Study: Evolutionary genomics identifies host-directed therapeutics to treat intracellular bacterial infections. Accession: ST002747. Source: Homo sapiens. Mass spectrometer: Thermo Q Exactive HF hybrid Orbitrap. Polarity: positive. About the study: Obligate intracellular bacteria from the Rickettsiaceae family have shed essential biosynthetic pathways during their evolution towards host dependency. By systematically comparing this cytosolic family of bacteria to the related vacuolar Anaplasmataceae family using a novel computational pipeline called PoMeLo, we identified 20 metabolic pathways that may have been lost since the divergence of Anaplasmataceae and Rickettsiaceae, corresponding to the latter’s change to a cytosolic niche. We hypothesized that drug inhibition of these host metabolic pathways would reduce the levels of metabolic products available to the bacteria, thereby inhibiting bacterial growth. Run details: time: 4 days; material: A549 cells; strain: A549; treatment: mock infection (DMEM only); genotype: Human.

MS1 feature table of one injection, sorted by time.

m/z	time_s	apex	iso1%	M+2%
76.0757	376	8.6e5	-	-
176.0376	376	3.0e5	-	-
328.2227	376	6.5e5	27	-
61.0528	376	2.8e5	-	-
196.1588	376	2.3e5	-	-
76.0757	377	2.9e6	-	-
350.2073	377	8.1e5	16	-
110.0713	377	7.5e5	-	-
219.1362	378	7.2e5	-	-
85.0284	378	6.5e5	-	-
214.0800	378	5.5e5	-	-
327.1408	378	4.3e5	-	-
253.1280	378	2.8e5	-	-
159.0652	378	2.5e5	-	-
531.2229	378	3.9e5	-	-
144.1019	378	2.7e5	-	-
314.1288	378	2.4e5	-	-
331.0020	378	2.3e5	-	-
214.0772	379	7.3e5	-	-
216.0946	379	4.7e5	-	-
77.0389	379	4.4e5	-	-
159.0304	379	2.6e5	-	-
214.0318	379	2.6e5	-	-
263.1422	379	2.1e6	10	-
313.1253	380	2.1e6	-	-
283.1762	380	1.2e6	15	-
232.1291	380	8.7e5	13	-
314.1458	380	7.5e5	15	-
218.1485	380	7.4e5	-	-
138.0428	380	6.9e5	-	-
270.1544	380	5.6e5	-	-
344.1563	380	2.3e5	-	-
67.2708	380	3.0e5	-	-
559.1506	380	1.3e6	26	-
316.2228	380	9.6e5	19	-
270.0847	380	2.7e5	-	-
198.1764	380	2.5e5	-	-
138.0491	381	2.6e6	-	-
123.0552	381	2.4e6	-	-
100.0757	381	2.3e6	-	-
412.2091	381	5.9e5	-	-
575.1243	381	3.6e5	-	-
453.2817	381	3.4e5	-	-
137.0513	381	3.4e5	-	-
493.1650	381	2.4e5	-	-
74.0964	381	1.8e6	-	-
118.0862	381	1.3e6	-	-
187.0535	381	1.1e6	-	-
300.1299	381	3.7e5	-	-
204.0979	381	2.9e5	-	-
215.0483	382	1.9e6	8	-
177.0868	382	1.0e6	10	-
234.1447	382	5.1e5	-	-
180.1594	382	4.5e5	-	-
247.1399	382	4.5e5	-	-
248.1603	382	3.2e5	-	-
580.3604	382	2.3e5	-	-
304.1653	383	8.0e5	-	-
185.0920	383	2.6e5	-	-
90.0550	383	1.8e6	-	-
297.1265	383	1.3e6	16	5
241.0583	383	1.1e6	11	7
214.0799	383	5.7e5	-	-
716.4560	383	4.6e5	23	-
427.1797	383	4.4e5	22	-
592.2939	383	3.4e5	23	-
328.0041	383	2.7e5	-	-
114.0549	383	1.0e6	9	-
546.2814	383	4.1e5	25	-
442.1194	383	2.4e5	-	-
302.1708	384	3.1e5	-	-
276.1804	384	3.1e5	-	-
77.0390	385	4.1e5	-	-
316.2228	385	1.5e6	13	-
291.1006	385	6.8e5	-	-
86.0600	385	4.7e5	-	-
255.0407	385	3.8e5	-	-
191.1025	386	1.2e6	-	-
221.1131	386	5.1e5	-	-
522.2824	386	4.6e5	29	-
304.1864	386	4.2e5	-	-
362.2081	386	3.5e5	-	-
529.2249	386	3.4e5	-	-
104.0817	386	3.7e5	-	-
471.3539	386	2.7e5	-	-
640.3453	387	2.5e6	28	12
623.3188	387	1.5e6	33	14
363.2891	387	7.3e5	29	-
703.5745	387	6.1e5	47	14
548.2958	387	3.4e5	35	-
603.3531	387	3.0e5	35	-
605.3086	387	2.9e5	-	-
309.1377	387	2.8e5	-	-
74.0964	388	1.6e6	-	-
420.1371	388	1.2e6	-	-
512.3343	388	4.6e5	21	-
244.1290	388	3.5e5	-	-
496.2668	388	2.7e6	25	-
100.0758	388	2.1e6	-	-
638.3297	388	1.0e6	37	-
621.3027	388	6.0e5	37	-
196.0939	388	4.1e5	-	-
122.0811	388	3.6e5	-	-
337.1422	388	3.4e5	-	-
164.1281	388	2.9e5	-	-
329.1818	388	2.4e5	-	-
245.1859	388	2.3e5	-	-
361.2733	388	2.3e5	-	-
303.1058	389	8.2e5	12	-
153.0538	389	5.6e5	-	-
118.0862	389	1.4e6	8	-
61.0398	389	7.0e5	-	-
190.0125	389	3.4e5	-	-
174.0385	389	1.5e6	5	-
141.1134	389	9.6e5	8	-
499.2512	389	7.7e5	28	-
146.1651	389	6.0e5	-	-
331.1974	389	3.0e5	-	-
167.0814	389	2.8e5	-	-
339.2890	389	2.4e5	-	-
382.2195	390	2.9e6	16	3
498.2826	390	1.8e6	27	5
132.1019	390	6.9e5	9	-
433.2654	390	5.9e5	27	-
253.1522	390	5.7e5	-	-
275.2077	390	4.1e5	-	-
614.3297	390	3.2e5	29	-
597.3033	390	3.2e5	38	-
145.1334	390	3.0e5	-	-
461.3331	390	1.4e6	20	-
304.1653	391	2.2e6	19	-
100.0757	391	2.1e6	-	-
232.1676	391	4.2e5	-	-
612.3147	391	2.5e5	-	-
509.3347	391	4.8e5	27	-
332.1814	391	3.9e5	-	-
618.3610	391	2.6e6	30	7
583.3239	391	2.4e6	33	6
269.0952	391	3.3e5	-	-
404.2137	391	2.7e5	-	-
375.2234	391	2.7e5	-	-
61.0398	392	6.2e5	-	-
263.1423	392	2.9e6	12	6
316.2228	392	3.5e5	-	-
100.0757	393	2.0e6	-	-
259.1287	393	5.2e5	-	-
229.0639	393	2.9e5	-	-
599.3188	393	1.3e6	30	-
616.3453	393	8.4e5	32	-
581.3082	393	5.5e5	28	-
218.1135	394	4.6e5	-	-
268.1037	394	2.6e5	-	-
214.0737	394	2.5e5	-	-
173.0920	394	2.3e5	-	-
158.0270	394	2.8e6	-	-
274.1647	394	2.6e5	23	-
215.0483	394	2.0e6	9	4
573.3030	395	1.1e6	26	9
295.1650	395	1.1e6	20	-
577.3635	395	1.0e6	69	-
292.1024	395	6.2e5	13	-
146.1175	395	6.0e5	-	-
555.2925	395	4.5e5	30	-
313.1326	395	4.5e5	-	-
590.3294	395	3.8e5	22	-
588.3545	395	2.4e5	62	-
150.1124	396	1.2e6	7	-
274.0918	396	4.4e5	13	-
279.1371	397	2.7e5	-	-
495.2382	398	3.6e5	26	-
129.1022	399	5.8e5	-	-
61.0398	399	4.4e5	-	-
461.2541	400	2.4e5	27	-
61.0398	401	4.0e5	-	-
100.0757	402	1.4e6	-	-
251.0694	402	2.3e5	-	-
553.0585	402	5.6e5	-	-
555.0555	402	3.0e5	-	-
550.0628	402	2.4e5	-	-
714.0647	403	5.6e5	-	-
265.1116	404	2.1e6	12	5
551.0614	404	3.9e5	-	-
177.0434	404	2.5e5	-	-
122.0712	404	3.8e5	-	-
709.0725	405	2.2e6	12	-
131.1179	405	1.4e6	7	-
114.0913	405	7.3e5	-	-
707.0754	405	5.5e5	-	-
338.0499	405	4.9e5	-	-
446.0535	405	4.5e5	-	-
499.0566	405	3.8e5	-	-
501.0537	405	2.9e5	11	50
229.1546	405	2.9e5	11	-
179.0405	405	2.7e5	-	-
719.0577	405	1.0e6	6	29
552.0599	405	5.4e5	-	-
554.0570	405	4.4e5	-	-
444.0564	405	4.2e5	-	-
340.0470	405	3.7e5	-	-
497.0597	405	3.0e5	-	-
